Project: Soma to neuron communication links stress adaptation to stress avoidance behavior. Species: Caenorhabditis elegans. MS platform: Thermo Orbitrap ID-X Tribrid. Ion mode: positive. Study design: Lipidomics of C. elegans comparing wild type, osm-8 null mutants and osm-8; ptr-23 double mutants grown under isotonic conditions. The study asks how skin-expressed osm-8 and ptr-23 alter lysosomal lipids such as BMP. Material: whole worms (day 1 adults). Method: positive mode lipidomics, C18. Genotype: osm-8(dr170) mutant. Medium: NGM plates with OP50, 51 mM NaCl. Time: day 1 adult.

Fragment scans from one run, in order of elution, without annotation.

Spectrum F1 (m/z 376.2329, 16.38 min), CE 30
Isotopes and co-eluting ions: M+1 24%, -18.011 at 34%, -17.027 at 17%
# Mass, Relative
59.0602, 68
76.9667, 44
88.1115, 100
99.0439, 68
144.8186, 52
243.8673, 49

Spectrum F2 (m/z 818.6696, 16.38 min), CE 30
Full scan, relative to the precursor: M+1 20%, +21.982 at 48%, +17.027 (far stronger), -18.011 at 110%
# Mass, Relative
100.5600, 23
112.3499, 27
153.7363, 30
155.7931, 25
169.1254, 26
184.0742, 100
205.5071, 25
443.1273, 21

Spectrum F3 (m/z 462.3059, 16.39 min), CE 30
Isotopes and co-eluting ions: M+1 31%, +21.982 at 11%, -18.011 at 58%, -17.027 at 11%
# Mass, Relative
54.9599, 35
59.0606, 52
78.0046, 42
88.1118, 100
102.1273, 41
150.0129, 36
288.2480, 42
387.8354, 39

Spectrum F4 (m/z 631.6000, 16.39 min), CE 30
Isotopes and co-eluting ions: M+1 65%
# Mass, Relative
69.0698, 56
95.0855, 100
97.1013, 50
109.1003, 64
121.1009, 98
414.9748, 44
621.0203, 50

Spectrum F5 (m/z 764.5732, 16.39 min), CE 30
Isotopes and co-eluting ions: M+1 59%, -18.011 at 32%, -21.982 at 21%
# Mass, Relative
102.1276, 100
153.9791, 10
713.0826, 11

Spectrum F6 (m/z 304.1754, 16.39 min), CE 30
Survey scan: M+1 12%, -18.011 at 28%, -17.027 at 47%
# Mass, Relative
86.9114, 78
103.0382, 100
149.9758, 78
235.2364, 86
249.8759, 76

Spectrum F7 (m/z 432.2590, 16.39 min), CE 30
# Mass, Relative
52.4032, 27
52.9369, 26
60.3831, 31
87.2103, 30
88.1120, 100
159.0658, 32
192.6458, 24

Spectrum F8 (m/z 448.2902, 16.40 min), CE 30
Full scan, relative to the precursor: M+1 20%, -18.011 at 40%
# Mass, Relative
59.0604, 20
79.1320, 15
88.1120, 100
98.6510, 16
102.1271, 16

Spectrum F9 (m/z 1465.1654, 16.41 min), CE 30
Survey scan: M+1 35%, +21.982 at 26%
# Mass, Relative
184.0734, 67
312.9917, 38
577.5532, 97
578.5555, 81
579.5640, 59
603.5618, 50
604.5802, 100
605.5785, 55
653.4614, 39
1311.4955, 47

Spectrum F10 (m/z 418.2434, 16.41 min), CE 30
# Mass, Relative
50.9017, 30
59.0604, 46
74.0964, 34
88.1120, 100
102.1275, 35
238.0173, 34

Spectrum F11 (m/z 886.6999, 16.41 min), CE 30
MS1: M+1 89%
# Mass, Relative
184.0738, 100
306.1424, 22
346.0349, 21
765.4193, 24

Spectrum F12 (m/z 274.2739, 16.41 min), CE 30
# Mass, Relative
198.2035, 17
211.1335, 33
239.1280, 25
274.2716, 100

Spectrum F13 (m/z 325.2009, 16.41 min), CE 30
# Mass, Relative
65.6058, 90
69.9391, 100
74.4322, 98
83.3924, 98
87.7686, 93

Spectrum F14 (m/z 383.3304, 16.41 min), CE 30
# Mass, Relative
59.8255, 19
383.3310, 100

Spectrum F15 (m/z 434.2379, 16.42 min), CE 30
# Mass, Relative
59.0602, 68
59.8990, 40
74.0962, 58
88.1117, 100
110.8953, 40
241.2270, 48
280.7282, 38

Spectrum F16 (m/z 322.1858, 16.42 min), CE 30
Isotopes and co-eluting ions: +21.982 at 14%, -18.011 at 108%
# Mass, Relative
60.0444, 79
61.0597, 75
198.0444, 77
244.0680, 100
276.1164, 78

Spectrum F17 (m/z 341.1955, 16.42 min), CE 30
# Mass, Relative
71.8353, 95
83.9617, 100
127.8653, 96
285.7915, 92
305.4047, 92

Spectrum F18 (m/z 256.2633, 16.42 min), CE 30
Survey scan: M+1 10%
# Mass, Relative
54.1600, 15
67.6029, 14
98.5175, 14
111.0796, 13
115.3153, 15
136.5694, 17
139.8342, 14
140.4760, 14
256.2641, 100

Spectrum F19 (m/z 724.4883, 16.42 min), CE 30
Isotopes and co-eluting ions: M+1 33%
# Mass, Relative
95.5657, 21
174.3625, 19
511.2471, 100

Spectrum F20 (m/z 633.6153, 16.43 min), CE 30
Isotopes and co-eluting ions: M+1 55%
# Mass, Relative
89.3150, 81
184.0732, 100
268.8391, 89
276.6830, 81

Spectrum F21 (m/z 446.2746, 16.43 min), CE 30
# Mass, Relative
88.1119, 100
99.0448, 25
102.1278, 38
347.2077, 26

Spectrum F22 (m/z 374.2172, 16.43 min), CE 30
# Mass, Relative
50.0025, 28
88.1119, 100
99.9603, 32
104.1004, 26
198.0504, 27
239.2466, 29
299.8506, 26

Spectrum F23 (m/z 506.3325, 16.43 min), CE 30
# Mass, Relative
88.1117, 100
97.9417, 19
207.0090, 19
465.2073, 19

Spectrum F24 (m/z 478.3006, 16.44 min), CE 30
# Mass, Relative
88.1119, 100
98.1700, 5
128.5986, 5
154.7347, 6
167.8302, 5
169.9082, 5

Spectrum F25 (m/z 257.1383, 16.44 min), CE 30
# Mass, Relative
249.2415, 100

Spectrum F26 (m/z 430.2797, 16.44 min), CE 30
# Mass, Relative
88.1121, 100
93.4418, 20
102.1274, 33
111.8410, 25

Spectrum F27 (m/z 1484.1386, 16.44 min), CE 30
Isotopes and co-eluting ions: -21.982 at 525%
# Mass, Relative
164.0085, 61
603.5696, 54
697.5078, 72
723.5371, 77
738.6468, 37
740.5539, 72
755.6002, 39
766.5753, 100
1243.3494, 47

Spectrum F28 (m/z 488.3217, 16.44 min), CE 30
# Mass, Relative
59.0603, 52
88.1118, 100
102.1271, 28
106.1195, 26
338.0884, 35

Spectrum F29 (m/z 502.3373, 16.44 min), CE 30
# Mass, Relative
59.0604, 56
88.1121, 100
105.9129, 38
123.0808, 41

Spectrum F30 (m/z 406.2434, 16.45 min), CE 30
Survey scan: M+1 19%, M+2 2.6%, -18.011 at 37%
# Mass, Relative
69.8499, 49
76.0412, 43
88.1118, 100
131.8415, 50
